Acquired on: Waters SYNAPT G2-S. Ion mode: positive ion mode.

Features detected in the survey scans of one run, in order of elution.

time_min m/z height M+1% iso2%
5.97 59.060 2.7e2 - -
5.97 69.033 2.6e2 - -
5.98 492.271 2.5e2 - -
5.99 355.128 3.0e2 - -
6.03 365.208 3.4e2 - -
6.03 171.146 3.0e2 - -
6.03 355.124 3.9e2 - -
6.03 298.106 3.8e2 - -
6.03 421.228 2.9e2 - -
6.05 448.253 4.0e2 - -
6.05 230.050 3.5e2 - -
6.06 189.055 2.7e2 - -
6.07 365.203 3.3e2 - -
6.07 98.974 2.7e2 - -
6.07 171.148 2.7e2 - -
6.08 421.228 3.6e2 - -
6.11 447.265 2.6e2 - -
6.11 292.133 3.3e2 - -
6.12 230.049 3.2e2 - -
6.12 448.246 3.9e2 - -
6.13 492.275 2.9e2 - -
6.13 296.089 2.9e2 - -
6.13 388.169 2.9e2 - -
6.15 189.056 3.0e2 - -
6.16 98.975 2.5e2 - -
6.17 325.155 2.7e2 - -
6.17 446.264 4.3e2 - -
6.17 279.089 2.6e2 - -
6.18 333.141 2.5e2 - -
6.21 111.090 5.0e2 - -
6.21 333.140 3.7e2 - -
6.25 129.101 2.7e2 - -
6.26 448.250 3.8e2 - -
6.26 189.056 3.3e2 - -
6.26 477.257 3.3e2 - -
6.26 230.049 3.7e2 - -
6.27 274.179 2.7e2 - -
6.28 492.279 2.8e2 - -
6.29 170.127 3.7e2 - -
6.32 446.266 4.2e2 - -
6.33 492.274 3.5e2 - -
6.34 189.055 2.8e2 - -
6.34 98.974 2.9e2 - -
6.36 359.158 4.4e2 - -
6.36 365.205 4.8e2 - -
6.36 230.049 3.0e2 - -
6.37 171.110 3.0e2 - -
6.37 125.106 2.7e2 - -
6.38 448.248 3.6e2 - -
6.39 171.147 3.2e2 - -
6.40 365.210 2.8e2 - -
6.41 298.104 2.8e2 - -
6.41 292.137 2.7e2 - -
6.42 355.128 2.6e2 - -
6.43 492.276 3.0e2 - -
6.43 448.250 4.3e2 - -
6.46 503.279 3.1e2 - -
6.47 347.160 3.8e2 - -
6.48 477.257 2.8e2 - -
6.49 463.238 3.0e2 - -
6.49 333.142 3.0e2 - -
6.49 492.275 2.7e2 - -
6.50 446.257 4.8e2 - -
6.50 274.176 3.2e2 - -
6.53 296.089 2.9e2 - -
6.53 298.107 2.6e2 - -
6.54 230.047 3.3e2 - -
6.54 98.974 2.8e2 - -
6.54 448.242 3.4e2 - -
6.55 422.231 2.6e2 - -
6.57 448.244 3.3e2 - -
6.58 292.135 3.2e2 - -
6.59 477.257 4.5e2 - -
6.59 492.279 2.9e2 - -
6.62 388.172 2.6e2 - -
6.62 244.641 3.0e2 - -
6.62 361.178 2.8e2 - -
6.63 274.178 2.5e2 - -
6.63 365.205 4.0e2 - -
6.63 129.101 2.6e2 - -
6.64 448.252 4.6e2 - -
6.64 361.174 3.0e2 - -
6.65 111.091 4.0e2 - -
6.65 463.239 3.6e2 - -
6.65 296.089 3.6e2 - -
6.65 503.280 3.0e2 - -
6.65 421.226 3.0e2 - -
6.65 171.150 2.5e2 - -
6.68 365.207 3.6e2 - -
6.68 230.049 2.7e2 - -
6.69 463.243 2.8e2 - -
6.69 170.127 3.6e2 - -
6.71 359.159 3.9e2 - -
6.71 171.111 2.7e2 - -
6.71 171.147 2.6e2 - -
6.72 365.200 2.8e2 - -
6.72 333.142 2.6e2 - -
6.72 274.174 2.6e2 - -
6.73 432.279 3.2e2 - -
6.73 448.246 4.7e2 - -
6.73 298.104 2.9e2 - -
6.74 432.273 3.0e2 - -
6.75 258.112 2.7e2 - -
6.76 170.127 4.1e2 - -
6.76 333.146 2.9e2 - -
6.76 447.264 2.8e2 - -
6.76 292.135 2.8e2 - -
6.76 274.175 2.7e2 - -
6.77 189.056 3.1e2 - -
6.77 448.251 4.3e2 - -
6.77 274.178 3.0e2 - -
6.78 230.050 4.0e2 - -
6.79 576.320 2.7e2 - -
6.80 298.104 3.2e2 - -
6.80 359.157 2.6e2 - -
6.81 111.091 3.2e2 - -
6.81 171.146 2.8e2 - -
6.81 463.241 2.8e2 - -
6.81 361.175 2.6e2 - -
6.82 388.175 2.6e2 - -
6.83 359.160 3.6e2 - -
6.83 477.256 4.4e2 - -
6.83 98.976 2.8e2 - -
6.83 448.252 4.7e2 - -
6.84 292.138 3.0e2 - -
6.86 365.207 4.1e2 - -
6.86 529.302 2.6e2 - -
6.86 170.128 4.4e2 - -
6.87 448.239 2.8e2 - -
6.87 111.091 3.0e2 - -
6.90 359.159 3.7e2 - -
6.92 361.180 2.6e2 - -
6.92 111.090 4.0e2 - -
6.92 463.242 2.9e2 - -
6.93 477.259 3.2e2 29 -
6.94 171.148 3.9e2 - -
6.94 331.210 3.2e2 - -
6.95 503.279 3.7e2 - -
6.95 171.112 3.6e2 - -
6.97 359.158 3.4e2 - -
6.97 503.287 2.7e2 - -
6.98 359.162 2.9e2 - -
6.98 347.156 2.8e2 - -
7.00 503.278 3.2e2 - -
7.01 194.116 2.8e2 - -
7.01 274.176 3.5e2 - -
7.03 477.255 4.2e2 - -
7.03 355.122 2.8e2 - -
7.04 325.208 2.6e2 - -
7.05 359.160 3.2e2 - -
7.06 258.111 2.6e2 - -
7.07 447.269 3.0e2 - -
7.07 347.158 4.4e2 25 -
7.07 129.101 2.9e2 - -
7.07 244.641 2.6e2 - -
7.07 292.134 2.8e2 - -
7.09 503.279 2.9e2 - -
7.09 59.061 2.7e2 - -
7.12 325.208 3.2e2 - -
7.13 347.159 3.7e2 - -
7.13 359.158 3.6e2 - -
7.14 361.174 3.5e2 - -
7.15 274.174 3.4e2 - -
7.15 503.284 2.8e2 - -
7.15 268.175 2.5e2 - -
7.16 361.178 3.3e2 - -
7.16 359.163 3.2e2 - -
7.16 449.251 2.9e2 - -
7.16 387.188 2.9e2 - -
7.17 361.173 3.9e2 - -
7.18 244.640 3.4e2 - -
7.18 388.173 3.0e2 - -
7.18 125.106 2.7e2 - -
7.18 258.116 2.5e2 - -
7.18 331.213 4.1e2 - -
7.19 111.091 4.4e2 - -
7.19 292.135 3.9e2 - -
7.20 279.090 2.8e2 - -
7.20 150.110 2.8e2 - -
7.21 447.265 3.5e2 - -
7.22 347.156 3.6e2 - -
7.22 503.282 3.1e2 - -
7.22 448.254 4.5e2 - -
7.22 170.127 3.6e2 - -
7.22 388.174 3.0e2 - -
7.22 476.299 4.8e2 - -
7.23 171.147 2.7e2 - -
7.24 492.272 4.8e2 - -
7.24 98.975 3.0e2 - -
7.26 388.173 2.8e2 - -
7.26 292.135 3.4e2 - -
7.26 421.226 3.1e2 - -
7.27 463.238 3.6e2 - -
7.27 503.275 3.5e2 - -
7.28 359.156 3.8e2 - -
7.29 421.232 3.6e2 - -
7.29 347.161 2.9e2 - -
7.29 432.201 2.7e2 - -
7.29 292.141 2.7e2 - -
7.33 477.261 2.7e2 - -
